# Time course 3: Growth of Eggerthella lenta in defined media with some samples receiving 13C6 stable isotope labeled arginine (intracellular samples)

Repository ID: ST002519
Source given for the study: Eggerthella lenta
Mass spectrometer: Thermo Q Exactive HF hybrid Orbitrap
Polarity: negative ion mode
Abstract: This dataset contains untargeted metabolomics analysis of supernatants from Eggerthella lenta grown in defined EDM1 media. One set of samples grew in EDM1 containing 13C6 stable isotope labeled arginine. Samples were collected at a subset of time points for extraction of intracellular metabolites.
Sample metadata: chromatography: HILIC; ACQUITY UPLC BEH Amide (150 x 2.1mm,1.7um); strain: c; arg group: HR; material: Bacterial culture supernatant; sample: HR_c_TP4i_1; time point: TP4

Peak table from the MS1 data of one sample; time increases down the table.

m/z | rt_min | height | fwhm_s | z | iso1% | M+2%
265.912 | 2.07 | 7.1e4 | 7 | - | - | -
209.919 | 2.07 | 6.7e4 | 11 | - | - | -
276.868 | 2.07 | 6.6e4 | 5 | - | - | -
60.975 | 2.07 | 6.2e4 | 7 | - | - | -
90.988 | 2.07 | 5.4e4 | 13 | - | - | -
251.846 | 2.07 | 5.4e4 | 6 | - | - | -
249.922 | 2.07 | 5.4e4 | 9 | - | - | -
68.014 | 2.07 | 5.1e4 | 165 | - | - | -
259.877 | 2.07 | 4.7e4 | 7 | - | - | -
311.857 | 2.07 | 4.7e4 | 6 | - | - | -
247.899 | 2.07 | 4.7e4 | 8 | - | - | -
368.858 | 2.07 | 4.6e4 | 7 | - | - | -
166.892 | 2.07 | 4.4e4 | 11 | - | - | -
60.976 | 2.07 | 4.3e4 | 7 | - | - | -
222.830 | 2.07 | 4.3e4 | 8 | - | - | -
129.976 | 2.07 | 3.9e4 | 64 | - | - | -
222.914 | 2.07 | 3.5e4 | 15 | - | - | -
245.889 | 2.07 | 3.3e4 | 6 | - | - | -
206.922 | 2.07 | 3.0e4 | 10 | - | - | -
303.887 | 2.07 | 2.7e4 | 5 | - | - | -
343.837 | 2.07 | 2.7e4 | 8 | - | - | -
355.851 | 2.07 | 2.7e4 | 18 | - | - | -
288.913 | 2.07 | 2.5e4 | 4 | - | - | -
184.915 | 2.07 | 2.5e4 | 6 | - | - | -
178.916 | 2.07 | 2.4e4 | 11 | - | - | -
124.984 | 2.07 | 2.3e4 | 9 | - | - | -
61.474 | 2.07 | 2.3e4 | 7 | - | - | -
234.856 | 2.07 | 2.2e4 | 7 | - | - | -
165.929 | 2.07 | 2.1e4 | 9 | - | - | -
135.919 | 2.07 | 2.1e4 | 8 | - | - | -
95.025 | 2.07 | 2.1e4 | 9 | - | - | -
146.046 | 2.07 | 1.9e4 | 9 | - | - | -
147.918 | 2.07 | 1.7e4 | 7 | - | - | -
199.902 | 2.07 | 1.6e4 | 7 | - | - | -
261.875 | 2.07 | 1.5e4 | 4 | - | - | -
369.872 | 2.07 | 1.5e4 | 6 | - | - | -
120.899 | 2.07 | 1.4e4 | 12 | - | - | -
91.030 | 2.07 | 1.2e4 | 26 | - | - | -
226.909 | 2.08 | 1.4e5 | 13 | - | - | -
161.914 | 2.08 | 8.5e4 | 7 | - | - | -
249.849 | 2.08 | 5.7e4 | 7 | - | - | -
273.884 | 2.08 | 4.7e4 | 6 | - | - | -
186.906 | 2.08 | 3.8e4 | 11 | - | - | -
237.886 | 2.08 | 3.5e4 | 10 | - | - | -
163.914 | 2.08 | 3.5e4 | 8 | - | - | -
212.019 | 2.08 | 2.9e4 | 23 | - | - | -
365.850 | 2.08 | 2.6e4 | 12 | - | - | -
216.872 | 2.08 | 2.4e4 | 4 | - | - | -
89.926 | 2.08 | 2.2e4 | 13 | - | - | -
221.875 | 2.08 | 2.2e4 | 9 | - | - | -
358.827 | 2.08 | 2.1e4 | 9 | - | - | -
194.906 | 2.08 | 2.0e4 | 9 | - | - | -
216.819 | 2.08 | 1.9e4 | 12 | - | - | -
223.912 | 2.08 | 1.5e4 | 18 | - | - | -
180.034 | 2.09 | 4.6e4 | 13 | - | - | -
231.943 | 2.09 | 4.4e4 | 7 | - | - | -
217.878 | 2.09 | 4.4e4 | 15 | - | - | -
62.985 | 2.09 | 4.0e4 | 7 | - | - | -
197.906 | 2.09 | 3.8e4 | 6 | - | - | -
165.041 | 2.09 | 3.5e4 | 5 | - | - | -
101.024 | 2.09 | 3.4e4 | 13 | - | - | -
134.895 | 2.09 | 3.0e4 | 8 | - | - | -
382.840 | 2.09 | 2.9e4 | 6 | - | - | -
232.859 | 2.09 | 2.8e4 | 10 | - | - | -
246.928 | 2.09 | 2.6e4 | 10 | - | - | -
195.959 | 2.09 | 2.4e4 | 7 | - | - | -
223.872 | 2.09 | 2.2e4 | 7 | - | - | -
333.900 | 2.09 | 2.2e4 | 9 | - | - | -
278.865 | 2.09 | 2.1e4 | 5 | - | - | -
370.852 | 2.09 | 1.6e4 | 12 | - | - | -
241.972 | 2.11 | 2.0e5 | 7 | - | - | -
162.940 | 2.11 | 6.2e4 | 7 | - | - | -
241.922 | 2.11 | 4.4e4 | 8 | - | - | -
211.915 | 2.11 | 2.3e4 | 15 | - | - | -
91.000 | 2.11 | 1.9e4 | 4 | - | - | -
188.904 | 2.11 | 1.8e4 | 11 | - | - | -
241.826 | 2.11 | 1.4e5 | 3 | - | - | -
228.905 | 2.11 | 6.1e4 | 13 | - | - | -
214.940 | 2.11 | 5.5e4 | 6 | - | - | -
316.910 | 2.11 | 4.5e4 | 13 | - | - | -
205.923 | 2.11 | 4.0e4 | 12 | - | - | -
211.921 | 2.11 | 2.9e4 | 7 | - | - | -
195.954 | 2.11 | 2.6e4 | 8 | - | - | -
263.920 | 2.11 | 2.4e4 | 20 | - | - | -
216.937 | 2.11 | 2.0e4 | 15 | - | - | -
65.015 | 2.11 | 1.9e4 | 15 | - | - | -
118.030 | 2.11 | 1.5e4 | 62 | - | - | -
235.919 | 2.11 | 1.5e4 | 4 | - | - | -
241.911 | 2.12 | 1.0e5 | 9 | - | - | -
324.846 | 2.12 | 4.3e4 | 10 | - | - | -
214.892 | 2.12 | 3.1e4 | 7 | - | - | -
104.928 | 2.12 | 3.0e4 | 15 | - | - | -
91.005 | 2.12 | 2.6e4 | 5 | - | - | -
250.920 | 2.12 | 1.9e4 | 10 | - | - | -
98.939 | 2.12 | 1.6e4 | 32 | - | - | -
290.901 | 2.12 | 1.5e4 | 15 | - | - | -
163.908 | 2.12 | 1.3e4 | 20 | - | - | -
186.898 | 2.14 | 1.3e5 | 19 | - | - | -
188.895 | 2.14 | 4.0e4 | 18 | - | - | -
214.889 | 2.14 | 2.7e4 | 8 | - | - | -
90.988 | 2.15 | 4.6e4 | 5 | - | - | -
91.020 | 2.16 | 4.6e4 | 4 | - | - | -
353.849 | 2.16 | 3.9e4 | 47 | - | - | -
212.134 | 2.16 | 2.4e4 | 15 | - | - | -
232.764 | 2.16 | 1.2e4 | 6 | - | - | -
213.883 | 2.17 | 4.7e4 | 27 | - | - | -
403.832 | 2.17 | 2.0e4 | 13 | - | - | -
356.829 | 2.17 | 1.9e4 | 9 | - | - | -
231.999 | 2.17 | 1.7e4 | 17 | - | - | -
150.916 | 2.17 | 1.2e4 | 29 | - | - | -
307.856 | 2.19 | 3.7e4 | 66 | - | - | -
190.880 | 2.19 | 3.0e4 | 42 | - | - | -
100.953 | 2.19 | 2.2e4 | 23 | - | - | -
350.868 | 2.19 | 1.6e4 | 26 | - | - | -
212.063 | 2.19 | 1.6e4 | 33 | - | - | -
174.926 | 2.19 | 1.6e4 | 38 | - | - | -
302.899 | 2.19 | 1.3e4 | 11 | - | - | -
139.873 | 2.19 | 1.3e4 | 36 | - | - | -
199.887 | 2.20 | 4.3e4 | 38 | - | - | -
214.821 | 2.20 | 3.4e4 | 11 | - | - | -
214.936 | 2.20 | 3.0e4 | 15 | - | - | -
203.937 | 2.20 | 2.3e4 | 41 | - | - | -
292.870 | 2.20 | 1.5e4 | 26 | - | - | -
187.098 | 2.20 | 1.4e4 | 38 | - | - | -
91.019 | 2.21 | 4.9e4 | 7 | - | - | -
114.990 | 2.21 | 1.3e4 | 3 | - | - | -
89.025 | 2.22 | 1.5e5 | 97 | - | - | -
190.975 | 2.22 | 2.3e4 | 9 | - | - | -
175.098 | 2.22 | 1.5e4 | 6 | - | - | -
187.929 | 2.22 | 1.4e4 | 40 | - | - | -
157.051 | 2.22 | 1.3e4 | 18 | - | - | -
387.843 | 2.22 | 1.2e4 | 53 | - | - | -
188.949 | 2.23 | 1.5e4 | 5 | - | - | -
255.990 | 2.24 | 2.2e4 | 7 | - | - | -
357.827 | 2.24 | 1.4e4 | 10 | - | - | -
118.051 | 2.25 | 1.1e5 | 24 | - | - | -
153.900 | 2.25 | 3.8e4 | 30 | - | - | -
343.022 | 2.25 | 2.2e4 | 4 | - | - | -
190.939 | 2.25 | 1.7e4 | 17 | - | - | -
340.855 | 2.25 | 1.5e4 | 16 | - | - | -
347.872 | 2.25 | 1.3e4 | 24 | - | - | -
210.884 | 2.25 | 1.2e4 | 27 | - | - | -
197.890 | 2.27 | 1.4e5 | 39 | - | - | -
61.998 | 2.27 | 3.7e4 | 5 | - | - | -
112.964 | 2.27 | 3.3e4 | 8 | - | - | -
113.009 | 2.27 | 2.5e4 | 4 | - | - | -
498.784 | 2.28 | 1.5e4 | 30 | - | - | -
267.875 | 2.29 | 2.4e4 | 29 | - | - | -
146.907 | 2.29 | 2.4e4 | 14 | - | - | -
199.028 | 2.29 | 1.2e4 | 7 | - | - | -
349.867 | 2.30 | 7.8e4 | 76 | - | - | -
138.860 | 2.30 | 2.1e4 | 52 | - | - | -
351.868 | 2.30 | 1.6e4 | 42 | - | - | -
360.881 | 2.30 | 1.4e4 | 23 | - | - | -
157.931 | 2.32 | 1.6e4 | 25 | - | - | -
231.918 | 2.32 | 1.3e4 | 22 | - | - | -
110.998 | 2.33 | 1.0e5 | 5 | - | - | -
111.043 | 2.33 | 6.2e4 | 7 | - | - | -
259.816 | 2.33 | 3.5e4 | 37 | - | - | -
231.865 | 2.33 | 2.0e4 | 21 | - | - | -
408.824 | 2.33 | 1.9e4 | 34 | - | - | -
203.093 | 2.33 | 1.7e4 | 12 | - | - | -
173.082 | 2.33 | 1.6e4 | 40 | - | - | -
174.016 | 2.33 | 1.6e4 | 7 | - | - | -
169.018 | 2.34 | 1.7e5 | 8 | - | - | -
257.819 | 2.34 | 1.1e5 | 36 | - | - | -
180.900 | 2.34 | 9.3e4 | 93 | - | - | -
258.916 | 2.34 | 5.8e4 | 94 | - | - | -
256.950 | 2.34 | 4.6e4 | 6 | - | - | -
225.897 | 2.34 | 3.7e4 | 31 | - | - | -
258.951 | 2.34 | 3.1e4 | 6 | - | - | -
126.881 | 2.34 | 2.4e4 | 37 | - | - | -
334.864 | 2.34 | 1.8e4 | 20 | - | - | -
208.919 | 2.34 | 1.7e4 | 7 | - | - | -
297.954 | 2.36 | 5.2e4 | 6 | - | - | -
190.978 | 2.36 | 3.0e4 | 27 | - | - | -
231.995 | 2.36 | 2.4e4 | 27 | - | - | -
146.971 | 2.36 | 2.0e4 | 24 | - | - | -
187.907 | 2.36 | 1.7e4 | 32 | - | - | -
101.952 | 2.36 | 1.3e4 | 30 | - | - | -
452.864 | 2.36 | 1.3e4 | 3 | - | - | -
260.946 | 2.36 | 1.3e4 | 6 | - | - | -
114.020 | 2.37 | 1.6e4 | 30 | - | - | -
212.945 | 2.37 | 1.5e4 | 4 | - | - | -
92.920 | 2.37 | 1.4e4 | 4 | - | - | -
210.916 | 2.37 | 1.3e4 | 5 | - | - | -
340.836 | 2.38 | 3.0e4 | 36 | - | - | -
129.936 | 2.38 | 2.3e4 | 22 | - | - | -
100.946 | 2.38 | 2.1e4 | 27 | - | - | -
82.954 | 2.38 | 1.5e4 | 8 | - | - | -
112.981 | 2.38 | 1.4e4 | 8 | - | - | -
326.904 | 2.38 | 1.3e4 | 34 | - | - | -
256.822 | 2.38 | 1.3e4 | 22 | - | - | -
217.108 | 2.38 | 1.3e4 | 4 | - | - | -
136.863 | 2.39 | 1.2e5 | 117 | - | - | -
182.897 | 2.39 | 3.0e4 | 92 | - | - | -
190.859 | 2.39 | 2.2e4 | 39 | - | - | -
91.000 | 2.39 | 1.9e4 | 10 | - | - | -
183.033 | 2.39 | 1.9e4 | 11 | - | - | -
190.918 | 2.39 | 1.6e4 | 10 | - | - | -
142.944 | 2.39 | 1.3e4 | 44 | - | - | -
190.975 | 2.40 | 2.1e4 | 7 | - | - | -
298.943 | 2.40 | 2.1e4 | 22 | - | - | -
215.005 | 2.40 | 1.8e4 | 8 | - | - | -
187.813 | 2.40 | 1.8e4 | 30 | - | - | -
326.830 | 2.40 | 1.5e4 | 41 | - | - | -
338.859 | 2.41 | 4.0e4 | 57 | - | - | -
168.999 | 2.41 | 1.8e4 | 8 | - | - | -
274.986 | 2.41 | 1.2e4 | 12 | - | - | -
290.854 | 2.44 | 1.5e4 | 13 | - | - | -
187.061 | 2.45 | 1.4e4 | 8 | - | - | -
388.842 | 2.47 | 2.7e4 | 90 | - | - | -
206.082 | 2.47 | 2.1e4 | 11 | - | - | -
212.129 | 2.48 | 2.0e4 | 3 | - | - | -
190.918 | 2.48 | 1.4e4 | 6 | - | - | -
126.936 | 2.49 | 2.0e4 | 9 | - | - | -
255.822 | 2.50 | 1.1e5 | 37 | - | - | -
140.986 | 2.50 | 5.7e4 | 7 | - | - | -
315.834 | 2.50 | 4.6e4 | 27 | - | - | -
170.871 | 2.50 | 4.0e4 | 88 | - | - | -
275.880 | 2.50 | 2.9e4 | 33 | - | - | -
261.893 | 2.50 | 2.2e4 | 34 | - | - | -
376.813 | 2.50 | 1.9e4 | 22 | - | - | -
125.873 | 2.50 | 1.3e4 | 45 | - | - | -
141.868 | 2.52 | 1.2e5 | 119 | - | - | -
386.842 | 2.52 | 6.1e4 | 91 | - | - | -
135.011 | 2.52 | 3.6e4 | 24 | - | - | -
317.830 | 2.52 | 3.1e4 | 19 | - | - | -
172.868 | 2.52 | 2.9e4 | 34 | - | - | -
214.940 | 2.52 | 2.0e4 | 9 | - | - | -
231.999 | 2.52 | 1.7e4 | 15 | - | - | -
354.032 | 2.52 | 1.6e4 | 30 | - | - | -
240.856 | 2.52 | 1.5e4 | 22 | - | - | -
155.897 | 2.52 | 1.4e4 | 31 | - | - | -
321.872 | 2.52 | 1.4e4 | 17 | - | - | -
270.943 | 2.52 | 1.3e4 | 9 | - | - | -
174.956 | 2.52 | 1.3e4 | 13 | - | - | -
385.846 | 2.52 | 1.3e4 | 14 | - | - | -
240.911 | 2.53 | 4.9e4 | 93 | - | - | -
136.910 | 2.53 | 4.8e4 | 52 | - | - | -
219.846 | 2.53 | 3.7e4 | 37 | - | - | -
149.028 | 2.53 | 3.2e4 | 22 | - | - | -
146.971 | 2.53 | 2.1e4 | 8 | - | - | -
327.859 | 2.53 | 1.3e4 | 16 | - | - | -
253.093 | 2.54 | 7.9e4 | 7 | 1 | 14 | -
143.865 | 2.54 | 7.5e4 | 118 | - | - | -
231.871 | 2.54 | 1.5e4 | 25 | - | - | -
169.051 | 2.54 | 1.5e4 | 30 | - | - | -
243.064 | 2.54 | 1.4e4 | 5 | - | - | -
177.903 | 2.54 | 1.2e4 | 31 | - | - | -
221.843 | 2.55 | 2.5e4 | 25 | - | - | -
229.874 | 2.55 | 2.1e4 | 31 | - | - | -
190.889 | 2.55 | 2.1e4 | 40 | - | - | -
231.869 | 2.55 | 1.8e4 | 19 | - | - | -
138.907 | 2.55 | 1.6e4 | 66 | - | - | -
192.911 | 2.55 | 1.3e4 | 39 | - | - | -
135.011 | 2.57 | 1.1e5 | 3 | - | - | -
330.808 | 2.57 | 1.3e4 | 24 | - | - | -
187.889 | 2.57 | 1.3e4 | 30 | - | - | -
103.040 | 2.58 | 3.3e4 | 23 | - | - | -
305.082 | 2.58 | 2.4e4 | 8 | 1 | 33 | -
304.079 | 2.58 | 2.0e4 | 8 | - | - | -
134.014 | 2.58 | 1.9e4 | 8 | - | - | -
264.948 | 2.58 | 1.5e4 | 43 | - | - | -
241.083 | 2.58 | 1.4e4 | 8 | - | - | -
288.092 | 2.59 | 3.9e4 | 7 | 1 | 30 | -
287.089 | 2.59 | 3.1e4 | 8 | - | - | -
212.087 | 2.59 | 1.4e4 | 8 | - | - | -
112.965 | 2.61 | 2.7e4 | 9 | - | - | -
113.009 | 2.61 | 2.6e4 | 9 | - | - | -
135.011 | 2.62 | 1.8e5 | 3 | - | - | -
133.012 | 2.63 | 7.2e4 | 4 | - | - | -
91.006 | 2.63 | 4.1e4 | 14 | - | - | -
230.960 | 2.65 | 2.4e4 | 6 | - | - | -
102.934 | 2.65 | 1.3e4 | 10 | - | - | -
113.007 | 2.67 | 3.7e4 | 4 | - | - | -
147.066 | 2.67 | 2.5e4 | 15 | - | - | -
87.045 | 2.67 | 1.8e4 | 10 | - | - | -
112.981 | 2.67 | 1.5e4 | 7 | - | - | -
260.916 | 2.67 | 1.4e4 | 24 | - | - | -
146.972 | 2.68 | 2.0e4 | 29 | - | - | -
187.909 | 2.68 | 1.5e4 | 32 | - | - | -
136.895 | 2.68 | 1.3e4 | 23 | - | - | -
159.066 | 2.68 | 1.2e4 | 122 | - | - | -
115.015 | 2.69 | 2.3e4 | 7 | - | - | -
98.949 | 2.70 | 5.3e4 | 120 | - | - | -
217.866 | 2.70 | 2.4e4 | 66 | - | - | -
189.038 | 2.70 | 2.0e4 | 5 | - | - | -
108.936 | 2.70 | 1.9e4 | 83 | - | - | -
100.953 | 2.70 | 1.7e4 | 22 | - | - | -
160.047 | 2.70 | 1.4e4 | 4 | - | - | -
187.814 | 2.70 | 1.4e4 | 6 | - | - | -
130.051 | 2.71 | 1.1e5 | 47 | - | - | -
191.073 | 2.71 | 6.8e4 | 4 | - | - | -
145.031 | 2.71 | 5.4e4 | 4 | - | - | -
339.839 | 2.71 | 5.0e4 | 118 | - | - | -
140.986 | 2.71 | 4.9e4 | 7 | - | - | -
117.000 | 2.71 | 3.8e4 | 12 | - | - | -
215.869 | 2.71 | 3.3e4 | 86 | - | - | -
233.046 | 2.71 | 2.4e4 | 5 | - | - | -
66.010 | 2.71 | 2.2e4 | 99 | - | - | -
161.043 | 2.71 | 2.2e4 | 5 | - | - | -
348.859 | 2.71 | 2.1e4 | 43 | - | - | -
231.864 | 2.71 | 1.5e4 | 8 | - | - | -
214.820 | 2.71 | 1.3e4 | 16 | - | - | -
163.040 | 2.71 | 1.3e4 | 7 | - | - | -
134.014 | 2.73 | 6.0e4 | 9 | - | - | -
212.133 | 2.73 | 2.3e4 | 28 | - | - | -
205.050 | 2.73 | 2.0e4 | 7 | - | - | -
163.006 | 2.73 | 1.4e4 | 7 | - | - | -
204.054 | 2.73 | 1.4e4 | 5 | - | - | -
168.013 | 2.75 | 1.5e4 | 22 | - | - | -
228.884 | 2.75 | 1.4e4 | 26 | - | - | -
158.012 | 2.76 | 4.2e4 | 18 | - | - | -
150.002 | 2.76 | 1.2e4 | 27 | - | - | -
159.009 | 2.78 | 6.2e4 | 15 | - | - | -
179.015 | 2.78 | 5.0e4 | 20 | - | - | -
174.060 | 2.78 | 2.3e4 | 15 | - | - | -
190.878 | 2.78 | 1.9e4 | 10 | - | - | -
212.016 | 2.78 | 1.7e4 | 10 | - | - | -
157.016 | 2.78 | 1.6e4 | 16 | - | - | -
206.013 | 2.78 | 1.4e4 | 15 | - | - | -
248.025 | 2.79 | 4.4e4 | 14 | - | - | -
249.021 | 2.79 | 4.1e4 | 14 | - | - | -
177.019 | 2.79 | 3.7e4 | 15 | - | - | -
221.026 | 2.79 | 2.7e4 | 10 | - | - | -
220.030 | 2.79 | 2.3e4 | 8 | - | - | -
130.017 | 2.79 | 1.8e4 | 16 | - | - | -
194.031 | 2.79 | 1.4e4 | 13 | - | - | -
190.918 | 2.79 | 1.4e4 | 8 | - | - | -
207.010 | 2.79 | 1.2e4 | 17 | - | - | -
132.016 | 2.80 | 1.4e5 | 19 | - | - | -
88.009 | 2.80 | 7.7e4 | 26 | - | - | -
151.023 | 2.80 | 5.8e4 | 14 | - | - | -
178.018 | 2.80 | 4.1e4 | 20 | - | - | -
150.026 | 2.80 | 2.8e4 | 17 | - | - | -
219.010 | 2.80 | 2.4e4 | 17 | - | - | -
195.011 | 2.80 | 2.2e4 | 17 | - | - | -
106.017 | 2.80 | 2.1e4 | 20 | - | - | -
218.013 | 2.80 | 1.9e4 | 13 | - | - | -
131.019 | 2.80 | 1.7e4 | 14 | - | - | -
174.024 | 2.80 | 1.4e4 | 12 | - | - | -
131.014 | 2.81 | 2.1e4 | 15 | - | - | -
227.980 | 2.81 | 1.3e4 | 20 | - | - | -
203.021 | 2.83 | 7.5e4 | 18 | - | - | -
238.912 | 2.83 | 2.6e4 | 26 | - | - | -
203.016 | 2.83 | 1.2e4 | 13 | - | - | -
161.007 | 2.84 | 2.2e4 | 17 | - | - | -
184.993 | 2.84 | 1.3e4 | 29 | - | - | -
118.051 | 2.86 | 1.1e5 | 29 | - | - | -
134.014 | 2.86 | 9.6e4 | 23 | - | - | -
160.936 | 2.86 | 5.2e4 | 35 | - | - | -
196.008 | 2.86 | 4.2e4 | 21 | - | - | -
103.025 | 2.86 | 3.6e4 | 17 | - | - | -
176.023 | 2.86 | 3.1e4 | 16 | - | - | -
195.027 | 2.86 | 1.5e4 | 14 | - | - | -
138.988 | 2.87 | 4.6e4 | 33 | - | - | -
247.005 | 2.87 | 3.4e4 | 20 | - | - | -
212.019 | 2.87 | 2.3e4 | 48 | - | - | -
152.001 | 2.87 | 1.9e4 | 32 | - | - | -
151.020 | 2.87 | 1.9e4 | 19 | - | - | -
202.019 | 2.87 | 1.8e4 | 14 | - | - | -
146.906 | 2.87 | 1.8e4 | 22 | - | - | -
164.984 | 2.87 | 1.5e4 | 20 | - | - | -
107.013 | 2.88 | 2.9e4 | 31 | - | - | -
60.014 | 2.88 | 1.9e4 | 19 | - | - | -
246.009 | 2.88 | 1.8e4 | 21 | - | - | -
175.021 | 2.88 | 1.6e4 | 15 | - | - | -
247.029 | 2.88 | 1.6e4 | 16 | - | - | -
136.014 | 2.88 | 1.4e4 | 21 | - | - | -
91.006 | 2.89 | 3.4e4 | 7 | - | - | -
91.007 | 2.89 | 2.5e4 | 4 | - | - | -
207.837 | 2.89 | 2.5e4 | 93 | - | - | -
150.023 | 2.90 | 1.3e4 | 18 | - | - | -
146.941 | 2.93 | 2.2e4 | 40 | - | - | -
183.082 | 2.93 | 1.4e4 | 11 | - | - | -
159.939 | 2.93 | 1.4e4 | 33 | - | - | -
115.021 | 2.93 | 1.3e4 | 28 | - | - | -
90.988 | 2.94 | 5.0e4 | 13 | - | - | -
112.963 | 2.94 | 3.1e4 | 5 | - | - | -
178.051 | 2.94 | 2.0e4 | 13 | - | - | -
165.001 | 2.94 | 1.3e4 | 7 | - | - | -
214.823 | 2.94 | 1.3e4 | 10 | - | - | -
212.016 | 2.96 | 2.1e4 | 5 | - | - | -
94.981 | 2.96 | 1.6e4 | 69 | - | - | -
137.991 | 2.96 | 1.5e4 | 24 | - | - | -
61.010 | 2.97 | 6.7e4 | 30 | - | - | -
84.009 | 2.97 | 3.0e4 | 63 | - | - | -
263.853 | 2.97 | 2.5e4 | 42 | - | - | -
190.976 | 2.97 | 2.4e4 | 5 | - | - | -
212.063 | 2.97 | 1.5e4 | 42 | - | - | -
140.986 | 2.98 | 5.1e4 | 21 | - | - | -
113.007 | 2.98 | 3.6e4 | 9 | - | - | -
202.998 | 2.98 | 3.3e4 | 30 | - | - | -
212.131 | 2.98 | 2.4e4 | 5 | - | - | -
112.981 | 2.98 | 1.7e4 | 8 | - | - | -
190.918 | 2.98 | 1.5e4 | 14 | - | - | -
205.840 | 3.04 | 2.6e4 | 76 | - | - | -
136.991 | 3.04 | 1.7e4 | 8 | - | - | -
146.906 | 3.04 | 1.7e4 | 20 | - | - | -
